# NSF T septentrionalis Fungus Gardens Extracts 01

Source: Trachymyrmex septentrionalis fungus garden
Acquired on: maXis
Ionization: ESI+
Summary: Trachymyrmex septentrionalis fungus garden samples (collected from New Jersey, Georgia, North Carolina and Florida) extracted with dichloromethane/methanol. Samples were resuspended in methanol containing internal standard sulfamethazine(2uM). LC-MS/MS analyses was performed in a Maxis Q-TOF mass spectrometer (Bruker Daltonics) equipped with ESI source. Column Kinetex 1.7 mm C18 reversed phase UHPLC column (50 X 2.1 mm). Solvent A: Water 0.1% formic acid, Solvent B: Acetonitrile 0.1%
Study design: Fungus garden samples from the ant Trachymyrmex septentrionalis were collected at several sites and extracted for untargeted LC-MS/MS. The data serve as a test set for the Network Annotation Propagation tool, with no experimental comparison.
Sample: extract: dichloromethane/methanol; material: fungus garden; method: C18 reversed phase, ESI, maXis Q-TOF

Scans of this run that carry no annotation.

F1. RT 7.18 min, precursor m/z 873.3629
peakList <- data.frame(mz = c(404.1861, 405.1908, 448.1756, 449.1794, 450.1781),
  intensity = c(12, 3, 100, 20, 7))

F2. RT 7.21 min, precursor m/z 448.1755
peakList <- data.frame(mz = c(232.0401, 247.1220, 255.2123, 274.0564, 374.2257, 377.1398, 404.1862, 405.1896, 406.1865, 415.2129, 448.1764),
  intensity = c(2, 1, 2, 2, 1, 1, 67, 16, 4, 2, 100))

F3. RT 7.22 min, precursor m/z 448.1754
peakList <- data.frame(mz = c(173.1312, 179.0157, 232.0374, 327.2308, 404.1870, 405.1903, 406.1813, 448.1759),
  intensity = c(3, 2, 5, 2, 87, 20, 7, 100))

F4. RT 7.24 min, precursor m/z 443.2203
peakList <- data.frame(mz = c(181.1225, 184.0411, 185.0503, 198.0638, 207.1166, 210.0594, 211.0639, 225.0865, 228.0686, 229.0482, 229.1443, 240.1901, 254.1735, 255.1939, 256.0636, 266.1167, 272.0595, 273.0603, 276.0505, 301.2093, 382.2031, 383.2060, 383.3278, 384.1886, 393.1941, 411.2514, 440.3138, 441.2542),
  intensity = c(6, 22, 6, 5, 3, 49, 3, 3, 45, 3, 4, 3, 17, 4, 4, 3, 100, 13, 4, 4, 52, 17, 3, 3, 5, 3, 3, 7))

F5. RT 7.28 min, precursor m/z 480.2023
peakList <- data.frame(mz = c(173.1527, 178.0718, 228.0700, 229.0678, 232.0392, 247.1232, 283.2580, 299.0749, 315.1318, 323.1523, 357.1777, 375.1852, 376.1863, 380.2264, 382.1979, 383.2154, 396.2019, 401.8189, 404.1846, 404.8040, 405.1887, 407.3241, 435.1945, 436.2146, 450.2724, 478.2791, 480.2020),
  intensity = c(15, 16, 24, 12, 10, 13, 9, 14, 15, 10, 21, 14, 18, 5, 37, 14, 17, 8, 100, 5, 20, 10, 9, 12, 12, 13, 12))

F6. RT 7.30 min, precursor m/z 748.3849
peakList <- data.frame(mz = c(404.1877, 405.1940, 448.1758, 449.1768, 450.1735),
  intensity = c(16, 2, 100, 25, 7))

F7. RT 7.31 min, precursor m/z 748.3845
peakList <- data.frame(mz = c(321.2359, 404.1826, 405.1850, 448.1747, 449.1790, 450.1833),
  intensity = c(4, 13, 3, 100, 22, 10))

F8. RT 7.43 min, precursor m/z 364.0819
peakList <- data.frame(mz = c(165.9775, 166.9853, 167.9926, 177.0653, 178.0759, 181.0623, 181.1207, 183.0860, 197.1006, 202.0858, 218.1862, 223.1096, 224.0783, 224.1086, 232.0751, 235.0720, 236.2011, 237.2026, 260.0178, 261.0262, 262.0172, 282.2287, 283.2587, 284.2679, 286.0382, 287.0403, 288.0228, 364.0806),
  intensity = c(8, 20, 11, 10, 9, 30, 8, 9, 8, 12, 27, 11, 8, 12, 8, 10, 71, 25, 82, 16, 20, 10, 12, 8, 100, 24, 9, 99))

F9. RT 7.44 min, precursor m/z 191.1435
peakList <- data.frame(mz = c(164.1073, 175.1130, 176.1177, 191.1444),
  intensity = c(4, 16, 4, 100))

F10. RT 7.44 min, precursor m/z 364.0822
peakList <- data.frame(mz = c(167.9956, 175.1475, 179.0800, 180.0683, 182.0730, 183.0783, 189.1638, 191.0244, 191.1426, 197.0940, 218.1919, 218.8748, 219.0914, 219.1832, 223.1029, 231.0877, 236.2006, 237.1977, 255.0970, 257.9605, 260.0204, 261.0272, 284.1848, 286.0355, 359.1324, 361.2680, 362.3753, 364.0815),
  intensity = c(13, 6, 8, 9, 6, 4, 5, 5, 9, 12, 19, 8, 7, 10, 7, 7, 100, 7, 5, 8, 57, 8, 9, 44, 18, 5, 6, 36))

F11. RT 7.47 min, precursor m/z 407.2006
peakList <- data.frame(mz = c(176.0673, 191.1395, 192.1433, 193.0587, 195.1363, 208.1228, 225.0964, 230.1918, 231.1224, 232.1279, 238.0896, 239.1441, 248.9845, 251.1087, 255.1364, 265.0586, 281.0518, 286.1364, 294.1271, 303.1356, 304.1362, 311.2056, 329.1551, 330.1565, 373.1234, 373.2587, 389.4229, 397.1354),
  intensity = c(11, 75, 18, 15, 13, 17, 25, 16, 16, 13, 12, 28, 12, 54, 15, 12, 11, 16, 12, 100, 16, 13, 17, 13, 12, 11, 13, 12))

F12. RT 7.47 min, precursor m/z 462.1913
peakList <- data.frame(mz = c(177.0928, 189.0925, 196.1345, 199.0632, 205.0841, 205.1211, 208.1329, 209.1624, 216.1015, 223.0913, 227.1438, 232.0390, 265.1741, 275.1435, 277.2187, 285.0992, 295.1365, 336.9833, 348.2473, 353.1272, 359.3438, 363.1451, 390.2111, 393.1847, 402.2847, 418.2030, 419.2021, 462.1928),
  intensity = c(13, 15, 15, 15, 11, 15, 18, 10, 17, 14, 13, 9, 16, 9, 10, 10, 11, 14, 19, 13, 10, 12, 11, 12, 18, 34, 23, 100))

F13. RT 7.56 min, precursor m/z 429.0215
peakList <- data.frame(mz = c(167.9938, 229.0569, 234.0393, 235.0410, 262.0352, 263.0383, 264.0320, 359.1883),
  intensity = c(11, 2, 8, 2, 100, 21, 9, 2))

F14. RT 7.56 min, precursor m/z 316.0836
peakList <- data.frame(mz = c(166.9893, 180.0072, 183.1129, 200.0372, 205.1177, 206.1543, 217.1652, 219.0952, 223.1080, 227.0368, 233.0218, 234.0275, 235.0235, 237.0650, 243.2253, 256.2714, 260.0183, 261.0217, 262.0142, 262.1209, 271.0938, 282.1191, 283.0294, 303.1407, 314.1315),
  intensity = c(14, 4, 6, 4, 9, 7, 9, 6, 12, 12, 47, 3, 10, 6, 7, 9, 100, 23, 3, 6, 8, 6, 10, 9, 4))

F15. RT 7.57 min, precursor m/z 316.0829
peakList <- data.frame(mz = c(166.9876, 178.0751, 197.0972, 200.0389, 223.1115, 233.0150, 236.1735, 253.1958, 260.0180, 261.0222, 262.0146, 273.2230, 275.1069, 316.0791),
  intensity = c(17, 12, 10, 7, 11, 8, 12, 10, 100, 22, 25, 15, 7, 29))

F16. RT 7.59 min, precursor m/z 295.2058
peakList <- data.frame(mz = c(167.9925, 170.0002, 202.1199, 209.1000, 239.1450, 240.1498, 252.2419, 269.1190, 278.1619, 278.9263, 279.1655, 279.2517, 280.1692, 283.0361),
  intensity = c(30, 21, 15, 15, 100, 31, 18, 12, 27, 7, 16, 23, 10, 12))

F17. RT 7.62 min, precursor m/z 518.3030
peakList <- data.frame(mz = c(188.1433, 189.1470, 191.0851, 192.1422, 197.1382, 212.0461, 228.1022, 254.1107, 256.1229, 287.1464, 290.0713, 310.1781, 311.1962, 313.1646, 352.2070, 384.2287, 388.9733, 392.2153, 393.2855, 414.2450, 415.2422, 416.1888, 417.1485, 443.1869, 444.3102, 444.7175, 509.2730, 518.3105),
  intensity = c(30, 10, 6, 8, 6, 7, 16, 6, 6, 12, 5, 32, 11, 5, 12, 7, 6, 8, 5, 100, 37, 5, 5, 5, 5, 8, 5, 9))

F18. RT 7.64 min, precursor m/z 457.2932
peakList <- data.frame(mz = c(168.0959, 182.1225, 183.1260, 190.1245, 209.1155, 211.1247, 226.1450, 227.1494, 251.0781, 263.1778, 271.2173, 295.2065, 318.1521, 349.1081, 359.1840, 375.2406, 377.1917, 381.0060, 381.2219, 382.2325, 388.2481, 389.1992, 401.1728, 417.1398, 426.4073, 437.3444, 455.4289, 457.2888),
  intensity = c(13, 14, 19, 17, 12, 10, 24, 11, 10, 17, 10, 14, 13, 12, 11, 11, 21, 10, 14, 10, 11, 11, 11, 11, 10, 11, 14, 100))

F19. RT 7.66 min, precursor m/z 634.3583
peakList <- data.frame(mz = c(188.1496, 189.1402, 208.2081, 212.1379, 214.1651, 243.1598, 259.0970, 260.1670, 276.1223, 278.1778, 288.2018, 307.1942, 309.2759, 321.2365, 329.1713, 329.2406, 330.0942, 330.1769, 402.1876, 460.2758, 461.4014, 515.3160, 551.2747, 574.3231, 575.3410, 582.2729, 631.2849, 634.3549),
  intensity = c(12, 14, 13, 13, 22, 13, 30, 46, 14, 14, 12, 17, 29, 14, 38, 13, 14, 20, 18, 14, 12, 22, 14, 12, 15, 14, 13, 100))

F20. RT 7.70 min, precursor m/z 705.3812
peakList <- data.frame(mz = c(223.0184, 282.2803, 291.1889, 294.2726, 303.2119, 313.2804, 325.2708, 358.1892, 359.0756, 359.1852, 378.2120, 399.1444, 405.1750, 407.0561, 412.3688, 418.2903, 449.1839, 497.2788, 513.0909, 545.9598, 561.4771, 563.4991, 567.5490, 625.3273, 662.4170, 703.3711, 703.4508, 705.3807),
  intensity = c(2, 2, 2, 1, 2, 2, 1, 1, 1, 3, 1, 2, 1, 1, 1, 1, 1, 1, 1, 1, 2, 9, 1, 2, 1, 1, 1, 100))

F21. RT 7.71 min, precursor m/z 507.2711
peakList <- data.frame(mz = c(189.1285, 194.0909, 203.0526, 231.0002, 241.1953, 247.1469, 248.1667, 249.1114, 251.1132, 259.0073, 260.0083, 288.0489, 292.1979, 315.1634, 336.1543, 336.1845, 359.1917, 360.1822, 392.1646, 425.9861, 427.9753, 436.6878, 441.3394, 446.2883, 448.2063, 493.2150, 505.3731, 507.2715),
  intensity = c(2, 3, 2, 2, 3, 2, 2, 2, 2, 5, 3, 2, 2, 3, 2, 2, 3, 2, 2, 16, 2, 2, 2, 2, 2, 2, 2, 100))

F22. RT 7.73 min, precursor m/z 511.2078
peakList <- data.frame(mz = c(189.1395, 219.1753, 229.0194, 229.1611, 250.1234, 261.0088, 261.0869, 279.1754, 281.2487, 304.0444, 329.1339, 336.1720, 371.2361, 379.1938, 389.2368, 391.1590, 396.0815, 399.1538, 403.2189, 407.0479, 417.1637, 425.9951, 447.2912, 508.2799, 508.3438, 508.4273, 509.2863, 511.2065),
  intensity = c(3, 5, 3, 4, 5, 3, 4, 3, 3, 6, 4, 3, 3, 3, 4, 6, 4, 5, 3, 4, 4, 3, 5, 5, 4, 3, 4, 100))

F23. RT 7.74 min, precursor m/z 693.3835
peakList <- data.frame(mz = c(184.0747, 232.9483, 237.2176, 252.2381, 264.1544, 265.2524, 271.1465, 303.2322, 309.2771, 330.2890, 356.1192, 371.2011, 376.3179, 377.2176, 409.2732, 417.8837, 422.3026, 453.3629, 461.2686, 498.1229, 507.2703, 538.4253, 547.4970, 551.4933, 583.1218, 603.5385, 633.4821, 693.3840),
  intensity = c(3, 3, 4, 3, 3, 4, 3, 4, 3, 4, 5, 3, 4, 4, 3, 3, 4, 3, 3, 4, 3, 3, 4, 6, 3, 4, 3, 100))

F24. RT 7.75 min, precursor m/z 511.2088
peakList <- data.frame(mz = c(179.0627, 190.1255, 211.0515, 221.0560, 229.0555, 244.1066, 265.1306, 285.2238, 293.2494, 369.1292, 391.1546, 401.2942, 404.7924, 425.9893, 432.2130, 441.4237, 447.2862, 457.1815, 505.3303, 508.2862, 509.2816, 511.2115),
  intensity = c(11, 10, 10, 8, 8, 10, 10, 8, 11, 6, 21, 4, 9, 8, 5, 3, 9, 6, 3, 26, 17, 100))

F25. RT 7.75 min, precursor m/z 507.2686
peakList <- data.frame(mz = c(175.1508, 188.1514, 212.2387, 234.1492, 247.1265, 249.0144, 249.1076, 255.2393, 259.0319, 276.1569, 321.1336, 377.3658, 385.2548, 425.9835, 426.1608, 426.9890, 427.9782, 437.1555, 445.1495, 449.1910, 449.2422, 466.3365, 471.0725, 488.3274, 489.3784, 504.3264, 505.3323, 507.2708),
  intensity = c(6, 10, 5, 9, 8, 6, 16, 8, 5, 6, 6, 9, 6, 10, 4, 5, 5, 4, 9, 6, 6, 5, 5, 7, 4, 4, 10, 100))

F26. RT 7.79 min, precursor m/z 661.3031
peakList <- data.frame(mz = c(204.0916, 220.1037, 283.1281, 307.2025, 310.2762, 325.3062, 341.1831, 349.0871, 375.0171, 377.1532, 377.1938, 395.2212, 398.1929, 455.1361, 461.7557, 537.7411, 582.2679, 601.2127, 603.3590, 605.2446, 606.2386, 608.2397, 613.3366, 617.4271, 633.2878, 641.3198, 659.2731, 661.3034),
  intensity = c(1, 1, 1, 2, 2, 1, 2, 1, 1, 1, 2, 2, 1, 11, 1, 1, 1, 1, 2, 12, 2, 1, 2, 1, 1, 1, 1, 100))

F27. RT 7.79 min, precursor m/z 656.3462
peakList <- data.frame(mz = c(189.1646, 249.1574, 264.2693, 271.1535, 284.2693, 311.3004, 349.1791, 369.1866, 370.1817, 371.1851, 374.2971, 377.0933, 387.1881, 433.1502, 458.2120, 527.2301, 555.2690, 565.6576, 583.2566, 611.3303, 612.3231, 613.3340, 621.3208, 639.3181, 640.3195, 653.3736, 653.4324, 654.4350),
  intensity = c(13, 11, 12, 12, 11, 15, 11, 80, 24, 15, 16, 18, 12, 23, 13, 13, 18, 13, 20, 66, 13, 12, 16, 100, 44, 15, 13, 16))

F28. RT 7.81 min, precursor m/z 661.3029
peakList <- data.frame(mz = c(189.1331, 193.0876, 200.1992, 209.2495, 237.1658, 293.1717, 307.2062, 324.1158, 359.1408, 374.2952, 376.2751, 377.1728, 391.3122, 405.1118, 455.1354, 456.1399, 462.2801, 463.2158, 465.2633, 529.1993, 561.2061, 575.5244, 599.4103, 600.1758, 605.2448, 606.2441, 633.3034, 661.2976),
  intensity = c(4, 4, 4, 5, 5, 5, 5, 4, 5, 4, 5, 4, 5, 5, 11, 5, 6, 4, 4, 4, 4, 5, 4, 5, 6, 4, 6, 100))

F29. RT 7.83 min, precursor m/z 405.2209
peakList <- data.frame(mz = c(166.9824, 182.1011, 192.1026, 193.1033, 193.9911, 195.0860, 204.1011, 207.0815, 219.0844, 220.0364, 221.1403, 235.1145, 241.0900, 249.1285, 250.1279, 267.1489, 283.1116, 294.1414, 298.1420, 303.1519, 321.2786, 327.1733, 328.1754, 384.9878, 387.1728, 387.3749, 402.4138, 403.2377),
  intensity = c(4, 5, 4, 3, 3, 4, 2, 4, 4, 4, 3, 5, 3, 100, 21, 2, 3, 3, 3, 2, 5, 72, 20, 3, 3, 3, 4, 6))

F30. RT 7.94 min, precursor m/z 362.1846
peakList <- data.frame(mz = c(185.0126, 193.0958, 194.0940, 207.0762, 216.0855, 230.1106, 248.1138, 257.1241, 267.0900, 268.3061, 269.2978, 269.3221, 283.2639, 285.1007, 287.1093, 298.1574, 302.1898, 303.1079, 305.1202, 307.1831, 312.1412, 331.0636, 337.1964, 340.3203, 360.2472, 360.3620, 362.1818),
  intensity = c(13, 20, 24, 22, 44, 16, 39, 14, 46, 18, 14, 17, 40, 75, 13, 74, 27, 48, 16, 14, 69, 28, 14, 27, 45, 61, 100))

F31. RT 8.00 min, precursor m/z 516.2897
peakList <- data.frame(mz = c(208.1371, 223.1126, 237.9634, 252.1024, 278.1132, 330.1449, 331.1530, 333.1874, 343.1388, 356.1707, 406.2111, 434.2098, 435.2119, 436.2304, 437.2120, 449.4528, 456.0952, 473.3862, 500.3005, 516.2882),
  intensity = c(2, 3, 2, 5, 4, 16, 2, 2, 2, 3, 3, 100, 26, 3, 2, 3, 2, 3, 3, 27))

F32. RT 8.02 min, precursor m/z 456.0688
peakList <- data.frame(mz = c(177.9816, 179.9939, 181.0005, 182.0095, 191.9926, 192.9936, 193.9871, 200.0500, 207.0053, 208.0094, 209.0031, 227.0628, 228.0847, 230.0073, 238.0688, 241.0844, 255.0947, 256.1025, 257.1072, 272.0564, 273.0585, 289.0820, 290.0888, 291.0821, 312.9912),
  intensity = c(2, 32, 8, 9, 11, 3, 3, 2, 93, 11, 4, 4, 5, 2, 2, 2, 29, 12, 7, 32, 5, 100, 21, 6, 7))

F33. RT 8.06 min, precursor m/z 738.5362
peakList <- data.frame(mz = c(215.1798, 248.0958, 289.2514, 290.2477, 305.1849, 307.2599, 308.2643, 309.2701, 314.9835, 315.2277, 367.7802, 388.2445, 389.2156, 441.8340, 499.2912, 502.3438, 508.2267, 524.2468, 531.3444, 549.4827, 567.4819, 593.1793, 599.4990, 600.4994, 643.5242, 713.3975, 735.4373, 736.4442),
  intensity = c(6, 6, 12, 6, 8, 100, 52, 9, 7, 6, 5, 5, 7, 5, 8, 5, 6, 5, 5, 16, 5, 5, 24, 10, 5, 7, 9, 7))

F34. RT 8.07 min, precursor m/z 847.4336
peakList <- data.frame(mz = c(184.0893, 204.0909, 238.1213, 250.0465, 261.0598, 266.2496, 299.2491, 315.1545, 430.3019, 444.1492, 453.3679, 457.2852, 459.3031, 527.3417, 546.2955, 576.3483, 587.7342, 666.5867, 677.1938, 682.3749, 685.3442, 715.9373, 745.2290, 761.3278, 797.2057, 808.0079, 808.9865, 847.4334),
  intensity = c(1, 2, 1, 1, 2, 1, 2, 2, 2, 2, 2, 2, 1, 2, 1, 2, 2, 2, 1, 2, 1, 2, 1, 2, 1, 8, 2, 100))

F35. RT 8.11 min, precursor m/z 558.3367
peakList <- data.frame(mz = c(200.0516, 213.1610, 217.1459, 225.1262, 237.1255, 239.1431, 240.1464, 241.1470, 265.1488, 266.1573, 275.1388, 283.2640, 284.2609, 311.1919, 336.2932, 341.3310, 342.3317, 343.2024, 344.2120, 369.2158, 395.3389, 399.0490, 432.2310, 478.2598, 505.1858, 555.3257, 555.4003, 555.4374),
  intensity = c(4, 4, 4, 14, 4, 100, 31, 4, 4, 4, 4, 5, 9, 3, 4, 10, 4, 47, 13, 3, 3, 5, 5, 5, 5, 5, 6, 5))

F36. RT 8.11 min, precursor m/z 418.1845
peakList <- data.frame(mz = c(169.8800, 173.0120, 175.1085, 191.1463, 192.1458, 200.0747, 203.9934, 214.1210, 231.0996, 244.1268, 247.2078, 268.0791, 270.0868, 284.0552, 284.1351, 317.0683, 341.0625, 345.1736, 349.2021, 361.1771, 361.2082, 362.1986, 374.1122, 397.2292, 398.2264, 401.2063, 416.1764, 418.1866),
  intensity = c(7, 9, 6, 100, 22, 9, 10, 6, 9, 6, 20, 22, 8, 19, 11, 10, 6, 10, 7, 9, 7, 8, 6, 37, 20, 8, 7, 73))

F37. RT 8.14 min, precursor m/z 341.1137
peakList <- data.frame(mz = c(175.1375, 206.1060, 226.0574, 227.0567, 259.0365, 260.0381, 261.0302, 341.1180),
  intensity = c(5, 5, 17, 2, 100, 25, 4, 2))

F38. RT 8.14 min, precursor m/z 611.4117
peakList <- data.frame(mz = c(181.9937, 198.1174, 263.1247, 263.2414, 277.1678, 281.1633, 283.2632, 284.2671, 291.0963, 306.2556, 308.3376, 337.2104, 346.0641, 358.2802, 368.3529, 370.1517, 395.2451, 419.2219, 438.2228, 445.2427, 485.3079, 504.3979, 513.2308, 543.0325, 553.2045, 561.5749, 609.3380, 611.4125),
  intensity = c(4, 3, 3, 5, 5, 5, 18, 4, 5, 5, 4, 4, 5, 4, 4, 3, 7, 4, 4, 11, 3, 4, 4, 4, 3, 4, 8, 100))

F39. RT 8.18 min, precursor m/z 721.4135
peakList <- data.frame(mz = c(184.0685, 224.1429, 229.1548, 237.2156, 239.1491, 241.1938, 247.0960, 352.2803, 353.3445, 423.1637, 437.2656, 463.2020, 467.3609, 471.1870, 515.8477, 549.4973, 577.5163, 578.5203, 578.6379, 645.2698, 657.2681, 658.3357, 663.4929, 687.4250, 705.2001, 717.5335, 719.4156, 721.4103),
  intensity = c(4, 2, 2, 2, 3, 2, 2, 3, 2, 2, 2, 3, 3, 2, 2, 6, 24, 19, 3, 4, 2, 2, 2, 2, 2, 3, 2, 100))

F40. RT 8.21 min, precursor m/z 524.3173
peakList <- data.frame(mz = c(184.0798, 185.0778, 191.1418, 208.0970, 232.1004, 238.1648, 244.1281, 283.2691, 315.1202, 324.1440, 325.2135, 334.1881, 364.4018, 373.1256, 374.2203, 375.2281, 423.2809, 424.2763, 429.9858, 441.1908, 442.1801, 443.1745, 462.1639, 464.5154, 468.2541, 491.4415, 505.4756, 521.1315),
  intensity = c(100, 5, 7, 6, 12, 5, 7, 10, 6, 5, 7, 5, 5, 6, 5, 5, 5, 5, 6, 5, 5, 5, 5, 8, 14, 6, 5, 5))

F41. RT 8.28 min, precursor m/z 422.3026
peakList <- data.frame(mz = c(168.0042, 171.1375, 210.1349, 221.1526, 223.1140, 224.1213, 225.1344, 238.1186, 249.1241, 251.1449, 254.1643, 272.1365, 301.1628, 307.2037, 322.2181, 327.1734, 328.1676, 364.0915, 377.2144, 384.2766, 387.2669, 397.2311, 404.2946, 405.2929, 407.2952, 419.2020, 419.4399, 422.2991),
  intensity = c(7, 10, 5, 6, 4, 3, 6, 4, 7, 20, 3, 5, 12, 3, 6, 18, 5, 4, 4, 5, 5, 5, 58, 9, 4, 3, 5, 100))

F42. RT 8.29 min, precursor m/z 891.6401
peakList <- data.frame(mz = c(191.1447, 192.1433, 216.0819, 225.1127, 239.1446, 283.2647, 284.2618, 294.0422, 359.2011, 360.1796, 382.3092, 383.3128, 384.3159, 510.3433, 512.3215, 560.5869, 699.8864, 887.5682, 888.5430),
  intensity = c(6, 5, 2, 3, 4, 18, 4, 2, 4, 2, 100, 21, 2, 5, 2, 2, 3, 3, 2))

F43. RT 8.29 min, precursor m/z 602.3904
peakList <- data.frame(mz = c(205.1174, 210.0649, 211.1532, 229.1821, 240.1198, 286.1681, 309.0940, 312.3006, 319.2371, 321.2381, 323.1971, 335.2054, 337.2850, 339.1751, 385.1790, 389.1291, 393.2015, 395.2568, 402.1405, 413.2155, 413.2599, 414.2166, 431.2242, 505.3747, 543.3631, 583.4476, 585.3632, 586.3736),
  intensity = c(16, 15, 14, 14, 11, 11, 16, 11, 19, 15, 13, 12, 13, 17, 11, 13, 13, 11, 13, 87, 11, 17, 45, 11, 11, 12, 100, 52))

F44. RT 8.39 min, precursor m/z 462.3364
peakList <- data.frame(mz = c(171.1366, 180.1051, 184.0748, 191.1446, 192.1424, 217.1653, 236.0162, 239.1437, 240.1471, 241.1506, 247.2069, 248.2112, 251.0942, 262.1783, 266.0616, 292.0800, 293.0833, 295.2085, 296.2026, 299.0400, 311.1990, 319.0959, 327.2298, 341.2033, 381.1082, 390.1351, 401.1637, 403.1637),
  intensity = c(6, 8, 7, 100, 13, 10, 6, 47, 18, 7, 31, 10, 7, 8, 6, 19, 32, 57, 7, 23, 45, 26, 6, 8, 6, 7, 8, 9))

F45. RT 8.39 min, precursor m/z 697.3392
peakList <- data.frame(mz = c(283.2588, 311.2933, 330.9360, 337.0216, 393.0946, 469.1219, 525.1813, 526.1868, 552.3837, 581.2408, 582.2491, 583.2504, 637.3060, 638.3069, 639.3071, 659.2861, 660.2964),
  intensity = c(4, 2, 2, 4, 5, 3, 17, 4, 3, 100, 26, 6, 38, 11, 4, 29, 9))

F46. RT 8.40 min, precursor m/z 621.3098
peakList <- data.frame(mz = c(199.1101, 199.1494, 199.1662, 210.1381, 244.1165, 254.1408, 263.1057, 271.1375, 272.1476, 280.1662, 282.2780, 283.1047, 301.1573, 334.3130, 340.3173, 349.2108, 357.1591, 415.1434, 422.2466, 433.1521, 434.1589, 435.1644, 486.2021, 561.2441, 565.2500, 566.2433, 608.2441, 621.3082),
  intensity = c(2, 2, 2, 2, 2, 2, 3, 2, 3, 3, 2, 2, 2, 2, 2, 2, 2, 2, 2, 9, 8, 2, 2, 2, 13, 6, 2, 100))

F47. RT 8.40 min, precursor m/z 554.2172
peakList <- data.frame(mz = c(175.0011, 176.1090, 177.0867, 186.0356, 191.1431, 192.1491, 223.1077, 226.1302, 230.0697, 238.1269, 267.0455, 274.0893, 296.2563, 354.1397, 364.0857, 365.0814, 379.0428, 387.2347, 388.2372, 396.0640, 397.0583, 404.1062, 450.1510, 451.1727, 476.1850, 520.1901, 546.1403, 554.2164),
  intensity = c(7, 9, 12, 6, 100, 14, 6, 6, 6, 8, 7, 7, 9, 7, 28, 9, 7, 20, 7, 10, 9, 14, 22, 12, 6, 11, 6, 52))

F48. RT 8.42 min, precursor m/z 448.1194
peakList <- data.frame(mz = c(166.9824, 199.9679, 201.9659, 261.9191, 262.9160, 279.9320, 280.9346, 281.9273, 429.4365),
  intensity = c(3, 36, 4, 6, 3, 100, 13, 9, 4))

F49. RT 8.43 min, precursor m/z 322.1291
peakList <- data.frame(mz = c(166.9888, 167.9706, 167.9933, 169.0021, 169.9873, 179.9946, 188.8591, 190.0362, 194.0087, 208.0193, 217.1743, 220.0290, 222.1020, 223.2039, 224.2456, 245.1567, 260.1393, 262.1588, 263.2404, 294.0351, 320.2376, 322.1315),
  intensity = c(5, 6, 45, 4, 16, 2, 3, 5, 4, 6, 6, 4, 3, 3, 4, 3, 4, 4, 5, 2, 3, 100))

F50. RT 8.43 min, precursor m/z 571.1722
peakList <- data.frame(mz = c(207.1151, 207.1409, 217.1194, 218.1419, 235.1468, 254.9909, 262.1438, 281.0825, 283.2745, 331.2083, 331.2315, 368.3524, 368.3920, 369.3521, 370.3673, 377.0466, 378.0434, 378.1526, 399.0246, 401.0428, 402.0210, 403.1549, 404.1847, 405.1915, 406.1708, 457.3264, 569.5354, 571.1740),
  intensity = c(7, 5, 4, 4, 4, 4, 8, 5, 6, 5, 6, 21, 4, 6, 4, 23, 4, 7, 20, 5, 5, 4, 35, 13, 4, 4, 16, 100))

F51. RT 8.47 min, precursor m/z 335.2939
peakList <- data.frame(mz = c(167.9911, 169.9782, 177.1215, 179.1450, 187.1538, 192.0930, 194.0794, 215.0975, 218.2015, 224.1305, 244.2124, 247.7542, 248.1050, 275.1220, 276.2578, 307.3203, 317.2444, 320.1965, 321.2087, 322.2114, 333.2525),
  intensity = c(56, 61, 47, 100, 81, 61, 64, 52, 64, 100, 88, 41, 58, 76, 94, 62, 52, 77, 48, 50, 90))
